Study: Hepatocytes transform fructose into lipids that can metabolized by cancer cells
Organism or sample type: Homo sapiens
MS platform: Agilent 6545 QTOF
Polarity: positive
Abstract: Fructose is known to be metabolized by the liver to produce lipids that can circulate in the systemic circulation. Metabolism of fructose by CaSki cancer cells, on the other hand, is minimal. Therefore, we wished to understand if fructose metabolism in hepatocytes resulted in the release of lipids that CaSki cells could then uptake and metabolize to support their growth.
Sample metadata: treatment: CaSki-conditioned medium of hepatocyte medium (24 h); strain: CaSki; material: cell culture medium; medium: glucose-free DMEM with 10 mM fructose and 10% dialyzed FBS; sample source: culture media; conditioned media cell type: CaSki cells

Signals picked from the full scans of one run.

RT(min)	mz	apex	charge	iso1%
24.28	717.6	4.5e2	-	-
24.28	909.8	3.9e2	-	-
24.29	722.5	3.0e2	-	-
24.30	716.6	4.6e2	-	-
24.32	836.6	3.4e2	-	-
24.40	820.5	2.9e2	-	-
24.41	788.5	3.1e2	-	-
24.42	663.5	3.1e2	-	-
24.42	952.6	3.0e2	-	-
24.47	1294.1	5.5e2	1	76
24.47	744.5	3.0e2	-	-
24.48	1268.1	4.4e2	-	-
24.48	161.1	3.3e2	-	-
24.48	908.6	3.3e2	-	-
24.51	678.5	3.0e2	-	-
24.53	976.9	4.5e2	-	-
24.53	906.8	4.2e2	-	-
24.53	722.5	3.4e2	-	-
24.53	697.6	3.1e2	-	-
24.54	907.9	3.9e2	-	-
24.55	213.2	3.5e2	-	-
24.55	473.4	3.4e2	-	-
24.56	529.4	5.8e2	-	-
24.57	908.5	2.8e2	-	-
24.58	849.5	2.7e2	-	-
24.60	766.5	3.0e2	-	-
24.61	678.5	2.8e2	-	-
24.62	820.5	3.1e2	-	-
24.65	700.4	3.3e2	-	-
24.66	488.4	3.3e2	-	-
24.70	628.4	2.6e2	-	-
24.71	257.2	3.6e2	-	-
24.71	952.6	3.1e2	-	-
24.73	744.5	3.6e2	-	-
24.75	371.2	3.4e2	-	-
24.77	849.5	3.4e2	-	-
24.77	832.5	3.3e2	-	-
24.80	175.1	5.3e2	-	-
24.81	161.1	7.4e2	-	-
24.81	673.6	5.7e2	1	63
24.81	695.6	4.2e2	-	-
24.81	438.4	2.9e2	-	-
24.82	386.4	4.5e2	-	-
24.82	880.6	3.5e2	-	-
24.84	284.3	6.2e2	-	-
24.84	766.5	3.4e2	-	-
24.85	1273.2	6.4e2	-	-
24.85	672.4	4.8e2	-	-
24.86	1272.2	4.9e2	-	-
24.86	634.5	2.9e2	-	-
24.86	952.6	2.7e2	-	-
24.86	663.5	3.3e2	-	-
24.87	722.5	3.2e2	-	-
24.87	820.5	3.1e2	-	-
24.91	529.4	6.6e2	-	-
24.91	438.4	3.4e2	-	-
24.91	980.6	3.3e2	-	-
24.91	849.5	2.7e2	-	-
24.91	612.4	2.3e2	-	-
24.91	239.2	6.6e2	-	-
24.91	656.4	3.0e2	-	-
24.92	805.5	3.1e2	-	-
24.93	530.4	3.9e2	-	-
24.96	776.5	2.9e2	-	-
24.98	226.2	3.0e2	-	-
24.99	722.5	3.5e2	-	-
25.01	590.4	2.3e2	-	-
25.02	502.4	6.7e2	-	-
25.02	864.5	3.8e2	-	-
25.02	996.6	2.6e2	-	-
25.05	863.9	4.5e2	-	-
25.06	744.5	4.0e2	-	-
25.06	952.6	3.3e2	-	-
25.07	663.5	2.8e2	-	-
25.09	836.6	3.7e2	-	-
25.09	526.4	3.6e2	-	-
25.10	761.5	2.9e2	-	-
25.10	766.5	3.3e2	-	-
25.12	617.4	2.6e2	-	-
25.13	788.5	4.9e2	-	-
25.13	705.5	2.8e2	-	-
25.14	628.4	3.3e2	-	-
25.14	468.4	3.0e2	-	-
25.15	678.5	3.7e2	-	-
25.15	805.5	3.2e2	-	-
25.15	226.2	2.8e2	-	-
25.16	849.5	3.5e2	-	-
25.17	810.6	2.9e2	-	-
25.18	634.5	3.3e2	-	-
25.19	239.2	6.5e2	-	-
25.19	832.5	4.0e2	-	-
25.19	722.5	3.2e2	-	-
25.20	952.6	3.0e2	-	-
25.25	836.6	3.3e2	-	-
25.27	160.1	3.3e2	-	-
25.29	766.5	3.4e2	-	-
25.29	788.5	2.9e2	-	-
25.29	876.5	2.9e2	-	-
25.30	722.5	3.0e2	-	-
25.33	908.6	3.7e2	-	-
25.35	530.4	3.5e2	-	-
25.39	212.2	2.4e2	-	-
25.39	700.4	3.7e2	-	-
25.40	836.6	3.1e2	-	-
25.41	761.5	2.6e2	-	-
25.42	952.6	3.5e2	-	-
25.42	744.5	3.2e2	-	-
25.42	656.4	2.8e2	-	-
25.44	634.5	2.8e2	-	-
25.45	438.4	3.3e2	-	-
25.47	832.5	2.4e2	-	-
25.48	482.4	3.9e2	-	-
25.49	820.5	3.3e2	-	-
25.51	700.4	2.7e2	-	-
25.54	705.5	2.4e2	-	-
25.55	565.4	3.1e2	-	-
25.55	628.4	2.7e2	-	-
25.57	908.6	3.0e2	-	-
25.58	744.5	3.7e2	-	-
25.58	656.4	3.7e2	-	-
25.59	788.5	3.1e2	-	-
25.59	678.5	3.7e2	-	-
25.60	590.4	3.4e2	-	-
25.61	722.5	3.5e2	-	-
25.62	836.6	3.4e2	-	-
25.63	530.4	3.8e2	-	-
25.63	980.6	3.4e2	-	-
25.63	805.5	3.4e2	-	-
25.64	864.5	3.2e2	-	-
25.66	239.2	4.8e2	-	-
25.66	810.6	2.8e2	-	-
25.67	700.4	3.3e2	-	-
25.68	570.5	3.0e2	-	-
25.68	678.5	3.7e2	-	-
25.72	766.5	3.0e2	-	-
25.73	656.4	3.4e2	-	-
25.78	226.2	2.8e2	-	-
25.80	744.5	2.7e2	-	-
25.81	788.5	3.0e2	-	-
25.83	893.5	3.2e2	-	-
25.83	656.4	3.5e2	-	-
25.86	482.4	3.9e2	-	-
25.86	722.5	3.4e2	-	-
25.88	836.6	3.3e2	-	-
25.88	700.4	3.1e2	-	-
25.88	849.5	2.9e2	-	-
25.91	980.6	3.1e2	-	-
25.92	656.4	2.7e2	-	-
25.94	864.5	3.4e2	-	-
25.96	766.5	4.0e2	-	-
25.97	482.4	3.3e2	-	-
25.97	805.5	2.9e2	-	-
25.97	661.5	2.7e2	-	-
26.01	776.5	2.7e2	-	-
26.04	239.2	6.4e2	-	-
26.06	836.6	4.3e2	-	-
26.13	722.5	2.9e2	-	-
26.14	788.5	3.8e2	-	-
26.14	656.4	3.7e2	-	-
26.15	820.5	3.5e2	-	-
26.18	700.4	6.0e2	-	-
26.22	761.5	2.5e2	-	-
26.24	678.5	3.5e2	-	-
26.25	980.6	3.4e2	-	-
26.28	722.5	3.2e2	-	-
26.28	805.5	3.0e2	-	-
26.29	634.5	2.8e2	-	-
26.31	744.5	3.8e2	-	-
26.32	792.6	4.5e2	-	-
26.33	810.6	2.6e2	-	-
26.35	849.5	2.7e2	-	-
26.36	952.6	2.9e2	-	-
26.37	529.4	6.8e2	-	-
26.38	482.4	3.6e2	-	-
26.38	766.5	3.3e2	-	-
26.39	744.5	3.8e2	-	-
26.41	788.5	2.9e2	-	-
26.41	570.5	2.7e2	-	-
26.42	820.5	3.1e2	-	-
26.46	678.5	3.2e2	-	-
26.47	788.5	3.2e2	-	-
26.51	908.6	3.6e2	-	-
26.51	980.6	2.7e2	-	-
26.53	864.5	3.5e2	-	-
26.53	836.6	3.2e2	-	-
26.54	284.3	4.9e2	-	-
26.55	526.4	4.2e2	-	-
26.64	908.6	2.9e2	-	-
26.65	864.5	3.4e2	-	-
26.65	744.5	3.3e2	-	-
26.65	952.6	3.1e2	-	-
26.67	980.6	3.4e2	-	-
26.68	678.5	3.1e2	-	-
26.68	836.6	2.8e2	-	-
26.69	529.4	5.9e2	-	-
26.70	788.5	3.5e2	-	-
26.70	805.5	3.4e2	-	-
26.70	893.5	2.7e2	-	-
26.70	849.5	2.5e2	-	-
26.75	766.5	3.6e2	-	-
26.77	700.4	3.3e2	-	-
26.83	820.5	2.6e2	-	-
26.86	849.5	4.0e2	-	-
26.87	284.3	4.4e2	-	-
26.87	980.6	3.0e2	-	-
26.90	832.5	2.3e2	-	-
26.90	908.6	3.2e2	-	-
26.91	482.4	4.2e2	-	-
26.91	700.4	3.4e2	-	-
